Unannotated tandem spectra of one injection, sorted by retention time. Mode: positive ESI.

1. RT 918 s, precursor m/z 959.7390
m/z (Th)	rel. int.
959.739	999
703.490	179
353.240	175
647.500	148
648.504	64
704.498	55
629.488	48
291.244	34
354.239	32
335.229	32

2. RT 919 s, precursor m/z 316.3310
m/z (Th)	rel. int.
88.080	999
106.092	759
70.068	430
316.332	419
102.098	109
121.109	100
84.084	86
304.025	81
125.975	78
124.970	74

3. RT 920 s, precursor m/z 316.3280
m/z (Th)	rel. int.
106.090	999
88.079	951
316.331	489
85.106	250
111.931	208
70.068	196
298.318	169
213.115	131
149.027	77
116.918	60

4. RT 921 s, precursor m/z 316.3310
m/z (Th)	rel. int.
88.079	999
316.329	900
106.091	620
70.069	387
254.294	161
85.104	144
299.327	142
86.065	93
126.038	68
272.307	62

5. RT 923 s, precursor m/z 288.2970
m/z (Th)	rel. int.
88.079	999
106.091	723
70.067	267
205.022	121
57.074	116
222.940	89
275.152	74
248.997	72
71.071	52
151.128	51

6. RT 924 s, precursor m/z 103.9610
m/z (Th)	rel. int.
92.053	999
93.059	569
77.044	430
79.059	416
65.042	319
93.069	283
93.066	78

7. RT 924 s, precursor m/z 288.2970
m/z (Th)	rel. int.
88.081	999
106.092	698
70.070	375
248.996	196
85.104	173
102.096	170
179.009	139
178.976	137
202.134	125
250.976	121

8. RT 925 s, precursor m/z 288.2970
m/z (Th)	rel. int.
88.080	999
288.293	880
106.091	728
70.070	190
250.976	179
252.951	168
270.284	155
89.088	145
222.940	116
219.955	114

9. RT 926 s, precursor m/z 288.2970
m/z (Th)	rel. int.
88.079	999
70.068	530
106.091	485
250.987	202
270.281	135
222.939	78
107.094	73
248.990	72
85.104	55
178.971	52

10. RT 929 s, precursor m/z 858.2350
m/z (Th)	rel. int.
858.224	999
856.223	37
615.876	10

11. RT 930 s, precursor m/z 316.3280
m/z (Th)	rel. int.
88.079	999
316.329	708
106.090	539
70.069	278
298.316	140
213.113	96
213.131	67
239.116	55
245.111	52
85.103	50

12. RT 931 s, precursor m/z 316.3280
m/z (Th)	rel. int.
316.326	999
88.079	525
102.092	336
106.094	317
70.069	258
85.106	149
298.314	81
81.072	74
278.154	59
91.057	52

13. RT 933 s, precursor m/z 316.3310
m/z (Th)	rel. int.
106.090	999
88.079	688
70.068	319
89.085	154
107.096	116
298.320	87
213.117	81
119.082	69
231.124	53
107.060	52

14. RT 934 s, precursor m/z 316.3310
m/z (Th)	rel. int.
88.080	999
106.091	659
316.334	344
70.069	298
86.066	179
212.115	138
71.090	94
300.321	81
154.065	69
69.077	67

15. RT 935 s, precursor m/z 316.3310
m/z (Th)	rel. int.
88.081	999
316.328	828
106.091	647
70.070	347
298.317	320
102.095	289
106.112	123
116.921	98
172.088	91
95.053	88

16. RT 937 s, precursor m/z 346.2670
m/z (Th)	rel. int.
346.267	999
149.035	437
162.042	224
150.040	70
109.015	43
163.047	28
136.027	23
148.027	21

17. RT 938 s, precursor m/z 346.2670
m/z (Th)	rel. int.
346.265	999
149.035	402
162.042	228
150.041	70
109.014	33
136.025	29
176.056	26
151.027	18
163.047	18
148.025	15

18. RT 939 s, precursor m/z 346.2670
m/z (Th)	rel. int.
346.265	999
149.035	391
162.042	230
150.039	71
163.045	51
148.024	41
109.015	37
176.056	26
151.025	26
136.026	24

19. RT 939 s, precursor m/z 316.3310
m/z (Th)	rel. int.
88.081	999
106.091	624
102.096	437
316.328	423
70.070	209
298.324	139
107.092	124
71.089	104
124.970	100
299.318	100

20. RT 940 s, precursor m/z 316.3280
m/z (Th)	rel. int.
106.091	999
316.330	584
88.079	511
102.094	148
70.069	136
282.321	91
298.316	88
254.287	75
249.164	73
102.050	61

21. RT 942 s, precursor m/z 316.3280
m/z (Th)	rel. int.
88.080	999
106.091	583
70.068	317
298.322	268
98.971	103
214.135	81
237.119	81
277.130	76
86.063	66
87.070	62

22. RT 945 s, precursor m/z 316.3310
m/z (Th)	rel. int.
88.079	999
106.091	595
70.068	390
298.314	200
85.105	125
124.968	118
98.964	107
102.093	102
91.059	89
68.054	84

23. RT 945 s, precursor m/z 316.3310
m/z (Th)	rel. int.
88.080	999
106.092	841
316.333	560
70.068	430
102.098	289
91.058	204
213.123	204
176.975	156
86.107	148
136.076	141

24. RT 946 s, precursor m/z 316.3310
m/z (Th)	rel. int.
106.091	999
316.329	898
88.081	772
70.068	474
85.106	185
71.087	121
162.115	84
299.326	72
84.086	67
140.033	67

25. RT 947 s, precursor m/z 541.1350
m/z (Th)	rel. int.
541.134	999
224.997	5

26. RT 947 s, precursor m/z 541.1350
m/z (Th)	rel. int.
541.134	999
541.205	7

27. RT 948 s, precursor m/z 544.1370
m/z (Th)	rel. int.
543.133	999
544.134	687

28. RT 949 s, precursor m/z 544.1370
m/z (Th)	rel. int.
543.134	999
544.134	620
543.195	7

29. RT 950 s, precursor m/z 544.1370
m/z (Th)	rel. int.
543.133	999
544.132	620
543.474	6

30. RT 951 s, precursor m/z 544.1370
m/z (Th)	rel. int.
543.133	999
544.134	618
543.194	8

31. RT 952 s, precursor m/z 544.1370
m/z (Th)	rel. int.
543.133	999
544.134	608

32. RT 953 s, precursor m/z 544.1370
m/z (Th)	rel. int.
543.133	999
544.134	623
543.193	5

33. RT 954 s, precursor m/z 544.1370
m/z (Th)	rel. int.
543.134	999
544.134	625

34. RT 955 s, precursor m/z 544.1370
m/z (Th)	rel. int.
543.132	999
544.133	599

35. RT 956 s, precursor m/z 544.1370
m/z (Th)	rel. int.
544.134	999
478.307	11

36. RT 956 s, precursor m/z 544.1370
m/z (Th)	rel. int.
544.133	999
147.067	13

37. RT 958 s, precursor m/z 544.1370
m/z (Th)	rel. int.
544.136	999
300.167	18

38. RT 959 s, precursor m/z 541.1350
m/z (Th)	rel. int.
541.135	999

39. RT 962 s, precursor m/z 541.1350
m/z (Th)	rel. int.
541.135	999
501.322	8
269.011	6
504.023	5

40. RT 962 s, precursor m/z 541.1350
m/z (Th)	rel. int.
541.133	999
149.058	15
530.798	7
377.240	6
202.070	5
354.186	5

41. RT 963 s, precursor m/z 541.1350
m/z (Th)	rel. int.
541.135	999
379.793	18
344.017	13
523.612	10
210.178	6
370.031	6
258.246	6
436.105	5
301.072	5
376.069	5

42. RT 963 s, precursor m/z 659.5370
m/z (Th)	rel. int.
659.538	999
339.301	20
321.246	19
457.279	11
646.985	10
613.501	6
319.230	6
377.269	5

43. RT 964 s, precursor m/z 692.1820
m/z (Th)	rel. int.
692.174	999
690.170	16

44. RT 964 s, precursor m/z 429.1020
m/z (Th)	rel. int.
147.071	999
324.999	961
73.051	681
149.051	454
341.031	404
326.999	303
207.049	163
150.047	156
388.347	147
149.075	122

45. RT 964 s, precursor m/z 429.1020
m/z (Th)	rel. int.
147.071	999
324.997	610
73.047	508
149.050	500
148.073	286
207.042	210
326.001	182
137.011	114
149.072	102
82.078	101

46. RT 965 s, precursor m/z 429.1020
m/z (Th)	rel. int.
147.069	999
73.051	664
149.047	642
325.000	240
207.043	187
209.012	183
325.999	132
73.105	77
387.950	73
150.053	67

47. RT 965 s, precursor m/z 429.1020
m/z (Th)	rel. int.
149.048	999
147.071	799
73.050	765
324.991	292
207.037	286
325.980	123
326.989	123
147.117	102
341.034	93
148.077	89

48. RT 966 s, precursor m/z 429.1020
m/z (Th)	rel. int.
147.072	999
149.049	894
73.051	401
324.991	347
207.041	237
341.028	189
148.074	138
325.995	136
325.007	127
209.017	126

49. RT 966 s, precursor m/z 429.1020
m/z (Th)	rel. int.
147.071	999
73.050	647
149.051	638
324.997	508
207.038	251
325.992	112
149.072	106
81.074	104
151.047	103
341.027	96

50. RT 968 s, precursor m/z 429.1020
m/z (Th)	rel. int.
147.071	999
73.051	923
149.049	732
324.994	542
341.028	329
325.996	243
149.067	243
207.039	190
326.998	162
148.069	146

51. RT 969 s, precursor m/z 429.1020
m/z (Th)	rel. int.
147.071	999
149.049	504
73.049	458
324.990	408
326.001	220
207.039	219
341.025	211
150.053	180
148.075	173
208.039	97

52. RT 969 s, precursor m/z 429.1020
m/z (Th)	rel. int.
147.072	999
73.051	855
324.995	408
149.051	320
148.072	224
207.039	173
341.018	165
228.094	134
326.995	130
341.037	118

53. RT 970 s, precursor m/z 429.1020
m/z (Th)	rel. int.
147.071	999
73.050	963
324.995	763
149.049	494
148.074	307
327.001	217
207.040	198
341.031	164
342.032	140
325.992	139

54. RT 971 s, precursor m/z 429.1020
m/z (Th)	rel. int.
147.071	999
73.051	841
324.995	683
149.050	447
207.040	346
341.025	260
148.070	215
326.988	148
150.052	144
151.039	141

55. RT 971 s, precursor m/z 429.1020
m/z (Th)	rel. int.
73.050	999
147.070	992
149.052	474
324.995	383
207.034	213
325.998	183
341.018	171
326.988	154
148.066	129
79.059	112

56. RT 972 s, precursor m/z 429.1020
m/z (Th)	rel. int.
147.071	999
73.051	425
149.050	424
324.994	333
207.037	302
341.031	175
325.999	147
342.030	104
148.067	103
208.029	93

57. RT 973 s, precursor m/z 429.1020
m/z (Th)	rel. int.
147.069	999
149.052	711
324.995	512
73.050	468
328.002	265
207.040	260
194.094	197
341.030	197
148.073	179
342.018	148

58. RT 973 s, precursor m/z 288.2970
m/z (Th)	rel. int.
88.079	999
106.091	703
288.299	631
70.068	537
178.973	208
102.098	140
250.981	124
267.999	107
249.992	96
248.993	79

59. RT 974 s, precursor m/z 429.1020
m/z (Th)	rel. int.
147.072	999
149.049	985
325.000	484
325.994	340
73.053	280
207.039	251
341.009	184
324.976	159
326.022	146
426.004	141

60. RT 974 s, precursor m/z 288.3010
m/z (Th)	rel. int.
88.080	999
106.093	622
70.070	382
178.960	127
270.294	117
85.106	79
250.970	74
272.291	66
148.093	61
248.986	60

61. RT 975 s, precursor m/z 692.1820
m/z (Th)	rel. int.
692.174	999
690.180	19

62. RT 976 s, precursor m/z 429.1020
m/z (Th)	rel. int.
147.069	999
73.050	582
341.025	468
324.994	450
149.052	439
148.055	275
110.868	247
252.955	181
207.043	155
191.003	153

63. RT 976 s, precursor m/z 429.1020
m/z (Th)	rel. int.
147.069	999
324.991	554
149.050	472
325.013	283
109.099	185
207.036	168
341.025	160
73.054	158
207.011	156
73.042	133

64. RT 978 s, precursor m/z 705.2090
m/z (Th)	rel. int.
705.205	999
327.088	6

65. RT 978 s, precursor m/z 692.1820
m/z (Th)	rel. int.
692.174	999
108.086	27
690.181	20
634.343	20
650.390	9
635.334	9

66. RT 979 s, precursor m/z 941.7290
m/z (Th)	rel. int.
941.724	999
629.489	376
335.228	282
685.480	196
630.493	105
686.485	70
336.232	35
375.254	14
631.490	13

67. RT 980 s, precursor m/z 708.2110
m/z (Th)	rel. int.
708.204	999
474.326	209
418.266	86
475.326	77
362.192	51
530.390	38
124.092	37
706.210	19
200.072	15
675.530	13

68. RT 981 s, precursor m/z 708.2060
m/z (Th)	rel. int.
708.205	999
474.330	182
418.260	82
475.332	35
530.401	34
124.088	33
674.460	26
362.198	24
531.394	24
306.137	20

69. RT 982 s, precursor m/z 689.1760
m/z (Th)	rel. int.
689.172	999
632.340	10
648.372	8
343.019	5

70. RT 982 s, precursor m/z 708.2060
m/z (Th)	rel. int.
708.204	999
474.324	178
530.394	66
124.093	65
706.213	49
418.260	39
362.196	39
200.071	37
475.299	27
475.334	27

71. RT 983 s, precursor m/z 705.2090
m/z (Th)	rel. int.
705.205	999
632.404	8
283.060	6

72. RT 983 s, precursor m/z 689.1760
m/z (Th)	rel. int.
689.173	999
147.069	6

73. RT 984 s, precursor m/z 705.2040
m/z (Th)	rel. int.
705.205	999
439.222	7
211.014	7
339.256	7
633.500	7
367.253	6
191.231	6
341.211	6
694.796	5
448.860	5

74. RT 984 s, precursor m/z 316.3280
m/z (Th)	rel. int.
106.091	999
88.079	867
316.330	660
70.069	444
298.316	205
71.090	177
217.080	118
68.056	87
124.969	65
139.109	60

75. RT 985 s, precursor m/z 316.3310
m/z (Th)	rel. int.
88.079	999
106.090	907
316.331	650
102.096	198
70.068	139
85.104	73
105.076	69
119.086	66
196.019	52
272.295	52

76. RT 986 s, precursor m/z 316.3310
m/z (Th)	rel. int.
88.079	999
106.090	987
316.328	446
70.069	346
102.096	154
298.315	146
298.337	118
192.986	66
71.090	61
85.104	61

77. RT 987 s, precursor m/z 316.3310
m/z (Th)	rel. int.
88.079	999
316.331	973
106.089	927
102.096	320
298.314	272
70.070	265
213.118	162
89.082	124
71.089	102
119.912	75

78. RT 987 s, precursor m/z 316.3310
m/z (Th)	rel. int.
88.079	999
106.091	755
70.068	370
102.097	225
299.316	115
298.323	107
213.120	95
237.116	51
238.972	41
88.117	40

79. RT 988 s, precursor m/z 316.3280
m/z (Th)	rel. int.
316.327	999
88.079	939
106.091	655
102.097	206
298.315	147
70.067	116
85.107	109
57.073	78
261.141	56
95.087	55

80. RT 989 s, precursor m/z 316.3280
m/z (Th)	rel. int.
88.079	999
106.091	922
316.330	909
70.069	219
85.104	119
272.302	111
299.323	111
298.315	111
102.095	77
89.081	57

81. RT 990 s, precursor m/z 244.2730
m/z (Th)	rel. int.
124.091	999
148.093	140
107.065	117
83.065	50

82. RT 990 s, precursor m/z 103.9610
m/z (Th)	rel. int.
93.060	999
92.052	828
79.060	414
65.044	386
78.040	166
82.069	127
90.040	121

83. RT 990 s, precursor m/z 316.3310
m/z (Th)	rel. int.
316.331	999
106.090	799
88.080	683
70.069	190
102.098	152
298.323	112
261.127	70
107.093	61
89.087	53
298.294	41

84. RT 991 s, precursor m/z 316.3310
m/z (Th)	rel. int.
88.079	999
316.330	723
106.090	509
70.067	277
298.315	236
102.097	123
226.084	103
88.107	57
213.122	50
299.323	48

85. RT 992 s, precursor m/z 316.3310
m/z (Th)	rel. int.
316.330	999
88.079	855
106.090	843
102.095	253
298.324	211
70.068	168
71.069	70
212.106	68
89.089	58
145.086	58

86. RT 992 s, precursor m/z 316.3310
m/z (Th)	rel. int.
316.331	999
88.080	856
106.089	717
70.069	480
298.316	355
102.097	168
238.119	92
254.297	78
272.301	73
299.315	71

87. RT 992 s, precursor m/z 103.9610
m/z (Th)	rel. int.
67.057	999
93.062	854
65.044	747
92.054	671
77.044	420
91.043	381
79.056	191
78.031	168

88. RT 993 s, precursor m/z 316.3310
m/z (Th)	rel. int.
88.080	999
316.332	863
106.091	812
102.097	368
70.069	272
213.119	93
71.091	90
299.314	74
278.146	52
102.062	52

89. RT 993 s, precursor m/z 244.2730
m/z (Th)	rel. int.
124.091	999
148.090	108
107.064	101
83.066	60
125.095	33

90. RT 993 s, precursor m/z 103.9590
m/z (Th)	rel. int.
92.053	999
65.044	939
77.044	186
89.046	136
78.045	111
67.061	107
80.056	107
90.047	107
93.060	95
64.973	91

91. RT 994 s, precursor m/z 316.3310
m/z (Th)	rel. int.
88.080	999
106.092	888
316.328	795
298.318	297
70.068	228
102.094	199
107.094	122
213.124	93
250.752	33
256.270	31

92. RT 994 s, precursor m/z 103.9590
m/z (Th)	rel. int.
92.051	999
65.041	843
93.059	679
67.046	481
81.070	302
79.053	170
67.060	108
79.059	108
80.050	104
80.059	104

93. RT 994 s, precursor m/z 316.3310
m/z (Th)	rel. int.
316.331	999
88.079	813
106.091	812
70.070	308
298.321	207
85.106	135
89.086	98
102.094	74
238.116	72
146.066	68

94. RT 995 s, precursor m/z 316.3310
m/z (Th)	rel. int.
88.080	999
316.332	824
106.091	652
298.319	331
70.070	307
102.096	92
72.090	87
85.107	67
237.119	44
103.097	42

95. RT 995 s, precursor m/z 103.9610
m/z (Th)	rel. int.
92.051	999
93.061	409
78.039	220
65.043	202
77.044	168
66.054	138
79.058	114
91.056	71
67.055	62
67.064	58

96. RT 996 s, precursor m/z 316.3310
m/z (Th)	rel. int.
88.079	999
316.332	834
106.089	697
70.068	256
298.315	233
102.095	179
278.144	67
210.121	60
299.325	57
237.127	50

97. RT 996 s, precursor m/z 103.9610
m/z (Th)	rel. int.
92.056	999
77.044	472
67.057	328
79.060	291
65.044	247
93.060	181
89.045	129
93.068	103
65.023	81
80.051	81

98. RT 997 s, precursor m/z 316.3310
m/z (Th)	rel. int.
88.079	999
316.328	646
106.091	434
70.068	209
102.095	104
298.318	75
91.055	68
299.319	52
254.296	45
71.088	42

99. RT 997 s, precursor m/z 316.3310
m/z (Th)	rel. int.
88.079	999
316.329	825
106.091	500
298.321	231
70.069	225
102.097	167
299.323	119
272.301	116
85.107	59
89.081	56

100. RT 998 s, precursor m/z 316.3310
m/z (Th)	rel. int.
88.080	999
316.329	677
106.090	553
70.067	229
298.319	204
102.094	119
85.101	82
299.318	76
71.089	51
74.063	43
